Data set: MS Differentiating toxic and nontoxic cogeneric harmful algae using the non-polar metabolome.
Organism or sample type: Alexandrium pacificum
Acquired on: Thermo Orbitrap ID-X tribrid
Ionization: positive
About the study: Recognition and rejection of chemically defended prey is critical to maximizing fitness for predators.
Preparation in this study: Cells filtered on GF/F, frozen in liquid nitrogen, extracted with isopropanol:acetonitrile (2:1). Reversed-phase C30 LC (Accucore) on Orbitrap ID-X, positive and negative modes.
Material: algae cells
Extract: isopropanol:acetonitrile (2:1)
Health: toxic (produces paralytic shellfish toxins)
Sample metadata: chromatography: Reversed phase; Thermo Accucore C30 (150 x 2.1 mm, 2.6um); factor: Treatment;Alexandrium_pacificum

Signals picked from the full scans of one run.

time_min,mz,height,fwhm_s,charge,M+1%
6.90,928.760,7.0e5,6,-,-
6.90,1381.928,6.1e5,3,1,59
6.90,978.812,5.4e5,6,1,85
6.91,830.687,2.8e6,7,1,58
6.91,1028.791,6.4e5,3,-,-
6.91,887.674,5.6e5,4,1,66
6.91,882.733,5.4e5,3,1,62
6.92,812.656,1.7e6,6,1,75
6.92,960.761,1.6e6,13,1,60
6.92,890.687,1.2e6,3,1,75
6.92,808.645,1.2e6,4,1,74
6.92,1010.781,1.1e6,9,1,70
6.92,989.721,7.9e5,8,1,61
6.92,835.642,6.8e5,6,-,-
6.92,458.420,6.3e5,15,-,-
6.92,1014.755,5.4e5,3,-,-
6.93,1002.812,2.6e6,5,1,64
6.93,871.574,1.9e6,4,1,61
6.93,937.689,1.7e6,3,1,80
6.93,909.738,1.5e6,12,-,-
6.93,903.748,1.4e6,6,-,-
6.93,1016.828,1.2e6,4,1,72
6.93,886.749,1.0e6,5,1,55
6.93,905.685,9.8e5,6,-,-
6.93,939.727,9.6e5,2,-,-
6.93,1003.779,7.1e5,6,-,-
6.93,770.630,6.3e5,4,-,-
6.94,744.593,2.5e6,4,1,50
6.94,1178.917,2.1e6,4,1,71
6.94,915.648,1.4e6,4,1,65
6.94,862.672,7.3e5,4,-,-
6.94,970.807,6.3e5,7,-,-
6.95,926.745,3.8e6,7,1,59
6.95,980.770,3.7e6,4,1,72
6.95,834.719,3.3e6,4,1,60
6.95,898.692,2.5e6,3,-,-
6.95,994.786,2.2e6,4,1,74
6.95,860.734,1.7e6,4,1,58
6.95,914.724,1.1e6,5,-,-
6.95,1192.881,8.8e5,3,1,64
6.95,806.687,7.5e5,10,-,-
6.95,794.687,6.5e5,4,1,75
6.95,996.823,5.9e5,4,1,78
6.95,904.797,5.8e5,5,1,72
6.96,988.739,2.5e6,4,1,72
6.96,872.677,2.1e6,4,1,64
6.96,982.750,2.0e6,6,1,78
6.96,810.719,1.6e6,4,1,65
6.96,768.671,9.0e5,3,1,40
6.96,1052.828,8.2e5,5,1,98
6.96,972.707,8.1e5,3,-,-
6.96,1016.849,6.4e5,4,1,64
6.96,906.688,5.8e5,7,-,-
6.96,1008.765,5.6e5,4,-,-
6.96,931.700,5.6e5,7,1,90
6.96,1047.807,5.2e5,4,-,-
6.97,1020.802,3.7e6,7,1,83
6.97,1044.802,3.5e6,3,1,69
6.97,965.663,3.2e6,3,1,65
6.97,964.739,2.5e6,4,1,68
6.97,946.771,1.0e6,4,-,-
6.97,1880.383,6.6e5,2,1,42
6.98,1004.849,3.5e6,3,1,78
6.98,941.663,2.4e6,7,1,75
6.98,1081.308,1.5e6,3,1,80
6.98,810.697,7.5e5,6,1,73
6.98,1028.828,6.7e5,9,-,-
6.98,762.640,6.6e5,12,-,-
6.99,978.833,3.6e6,3,1,69
6.99,862.692,2.8e6,3,1,64
6.99,822.661,1.8e6,4,1,65
6.99,810.661,1.7e6,5,-,-
6.99,953.764,1.7e6,8,-,-
6.99,1218.948,1.3e6,4,1,79
6.99,903.748,9.4e5,12,-,-
6.99,631.564,6.5e5,3,1,46
7.00,832.703,3.7e6,7,1,70
7.00,839.616,3.3e6,3,1,55
7.00,852.729,1.2e6,4,1,51
7.00,987.784,7.3e5,8,-,-
7.00,962.781,6.8e5,4,-,-
7.01,892.703,1.3e6,4,1,81
7.01,992.791,1.3e6,3,1,66
7.01,963.705,1.1e6,3,1,79
7.01,889.690,1.0e6,7,-,-
7.01,878.745,8.3e5,10,-,-
7.01,652.624,6.7e5,4,-,-
7.01,929.616,5.3e5,4,1,52
7.01,712.588,3.6e6,3,1,51
7.01,910.750,3.4e6,8,1,71
7.01,808.703,3.0e6,5,1,53
7.01,952.760,2.3e6,13,-,-
7.01,1068.820,1.9e6,3,1,58
7.01,902.781,1.4e6,7,1,57
7.01,846.661,1.3e6,3,-,-
7.01,878.781,1.3e6,4,1,67
7.01,905.764,1.3e6,4,-,-
7.01,695.561,8.8e5,3,1,56
7.01,954.812,8.4e5,10,-,-
7.01,1042.805,7.8e5,4,1,60
